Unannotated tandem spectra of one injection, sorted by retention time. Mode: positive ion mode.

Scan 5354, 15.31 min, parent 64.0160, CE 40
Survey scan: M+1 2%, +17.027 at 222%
57.262 100
51.391 95
54.447 88

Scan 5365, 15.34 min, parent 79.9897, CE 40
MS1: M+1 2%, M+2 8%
59.206 100
75.612 88
76.393 83
62.415 82
72.330 80

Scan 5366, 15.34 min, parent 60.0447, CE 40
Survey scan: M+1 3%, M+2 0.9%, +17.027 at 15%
60.045 100
60.064 61
60.058 20

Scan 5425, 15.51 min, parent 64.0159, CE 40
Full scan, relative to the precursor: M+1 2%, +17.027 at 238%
59.886 100
54.854 91

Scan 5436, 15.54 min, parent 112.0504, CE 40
112.051 100
95.024 8

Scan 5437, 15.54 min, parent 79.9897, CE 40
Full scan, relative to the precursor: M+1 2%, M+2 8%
70.535 100
53.861 97
56.365 85
66.868 80

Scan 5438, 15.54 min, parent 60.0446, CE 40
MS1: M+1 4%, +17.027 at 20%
60.045 100
60.064 59
60.058 19

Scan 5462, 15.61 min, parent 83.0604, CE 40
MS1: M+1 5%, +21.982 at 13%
56.050 100
71.341 25

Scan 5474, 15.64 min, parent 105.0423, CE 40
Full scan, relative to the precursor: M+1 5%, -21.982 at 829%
64.016 100
66.386 58
66.585 49

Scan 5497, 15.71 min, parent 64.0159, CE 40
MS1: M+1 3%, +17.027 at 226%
62.876 100

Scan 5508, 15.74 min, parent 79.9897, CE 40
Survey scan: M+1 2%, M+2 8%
77.717 100
77.111 93
56.556 82
55.697 79

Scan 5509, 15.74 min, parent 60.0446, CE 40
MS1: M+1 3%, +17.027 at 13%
60.045 100
54.946 1
57.021 1

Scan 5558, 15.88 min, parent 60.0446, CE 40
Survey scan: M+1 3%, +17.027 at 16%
59.553 100

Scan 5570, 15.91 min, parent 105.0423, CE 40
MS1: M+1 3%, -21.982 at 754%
64.016 100
50.531 96
80.623 95
60.676 88
59.333 88
79.734 86
52.605 85
59.879 81

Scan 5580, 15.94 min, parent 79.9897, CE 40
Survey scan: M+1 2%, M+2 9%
63.821 100
55.246 99
62.467 92
62.692 87

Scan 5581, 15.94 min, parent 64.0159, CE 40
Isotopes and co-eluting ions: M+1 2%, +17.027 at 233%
56.438 100
53.860 89
58.564 88

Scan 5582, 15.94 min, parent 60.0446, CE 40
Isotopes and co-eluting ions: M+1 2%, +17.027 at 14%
60.045 100
60.064 60
60.058 20

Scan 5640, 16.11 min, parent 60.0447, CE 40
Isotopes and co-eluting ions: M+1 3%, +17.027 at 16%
60.379 100

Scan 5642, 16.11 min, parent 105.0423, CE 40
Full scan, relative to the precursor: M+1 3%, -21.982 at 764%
64.016 100
92.692 65
57.046 55

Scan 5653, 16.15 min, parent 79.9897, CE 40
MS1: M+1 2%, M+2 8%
55.246 100
57.720 100
57.295 86

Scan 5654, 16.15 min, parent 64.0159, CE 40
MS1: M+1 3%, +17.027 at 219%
53.857 100

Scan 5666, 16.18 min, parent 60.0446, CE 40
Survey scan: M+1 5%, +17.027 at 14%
60.045 100
57.078 1

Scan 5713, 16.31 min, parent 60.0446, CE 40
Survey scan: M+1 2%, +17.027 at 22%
58.303 100
50.071 80

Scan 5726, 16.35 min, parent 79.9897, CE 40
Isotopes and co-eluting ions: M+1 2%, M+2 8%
70.255 100
64.020 95

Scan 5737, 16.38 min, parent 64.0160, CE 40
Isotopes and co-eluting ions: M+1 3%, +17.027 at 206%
61.626 100
53.774 92
53.946 89
53.019 88
52.771 88
61.112 87
61.294 85
61.854 83
54.030 83
61.333 83
55.382 83
51.483 81
50.610 81
50.103 80
56.523 79
59.823 79

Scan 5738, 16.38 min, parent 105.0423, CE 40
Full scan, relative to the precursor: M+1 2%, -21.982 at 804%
64.016 100
74.823 36
59.787 29

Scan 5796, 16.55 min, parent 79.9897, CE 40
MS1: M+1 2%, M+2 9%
68.749 100
73.472 98
67.750 95
51.626 93

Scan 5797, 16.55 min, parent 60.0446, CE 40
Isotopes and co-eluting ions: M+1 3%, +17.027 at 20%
60.045 100
60.064 55
60.058 21

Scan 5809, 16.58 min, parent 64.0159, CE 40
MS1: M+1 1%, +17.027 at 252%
54.028 100

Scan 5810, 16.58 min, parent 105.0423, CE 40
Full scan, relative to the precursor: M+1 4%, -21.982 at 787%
64.016 100
53.426 35

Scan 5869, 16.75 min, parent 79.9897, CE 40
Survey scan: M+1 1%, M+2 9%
59.804 100
52.601 92

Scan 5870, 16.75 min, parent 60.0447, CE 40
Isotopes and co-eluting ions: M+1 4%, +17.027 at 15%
60.045 100
60.064 61
60.058 19

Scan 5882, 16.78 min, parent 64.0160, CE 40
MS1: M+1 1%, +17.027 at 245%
55.554 100

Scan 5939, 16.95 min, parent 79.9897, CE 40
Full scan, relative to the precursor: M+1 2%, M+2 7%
74.003 100
78.246 95
64.116 89

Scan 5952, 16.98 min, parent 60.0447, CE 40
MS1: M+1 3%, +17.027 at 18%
60.045 100
60.064 59
60.058 19

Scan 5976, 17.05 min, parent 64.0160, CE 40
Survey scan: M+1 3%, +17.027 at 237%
57.947 100
55.625 95
64.018 94
51.785 87
57.971 86
57.445 85
58.367 84
58.994 81
58.370 78
59.295 78
53.124 77
60.230 77
50.762 76
59.961 75
51.791 74
60.597 73
57.329 72
55.735 72
54.103 71

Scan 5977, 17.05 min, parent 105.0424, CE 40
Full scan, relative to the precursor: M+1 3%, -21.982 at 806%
64.016 100
90.824 65
82.298 57
60.407 56
60.599 55
60.596 46

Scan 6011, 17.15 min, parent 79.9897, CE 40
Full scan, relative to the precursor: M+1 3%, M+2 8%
76.849 100

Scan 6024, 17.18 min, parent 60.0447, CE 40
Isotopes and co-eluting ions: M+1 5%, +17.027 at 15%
50.526 100
52.711 99
54.224 92

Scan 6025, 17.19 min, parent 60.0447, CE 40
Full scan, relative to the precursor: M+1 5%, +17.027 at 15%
60.045 100
60.064 56
60.058 17

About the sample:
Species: Homo sapiens
Mass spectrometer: Thermo Q Exactive Plus Orbitrap
Preparation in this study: CD163 magnetic bead isolation of myeloid cells, dried, reconstituted in 50% acetonitrile; HILIC XBridge Amide column, Q Exactive Plus, positive/negative polarity switching, m/z 70-850.
Material: tumor-infiltrating myeloid cells
Clinical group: glioblastoma
This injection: chromatography: HILIC; Water''s Xbridge amide (100 x 3mm, 3.5 um); treatment: Tumor
Study: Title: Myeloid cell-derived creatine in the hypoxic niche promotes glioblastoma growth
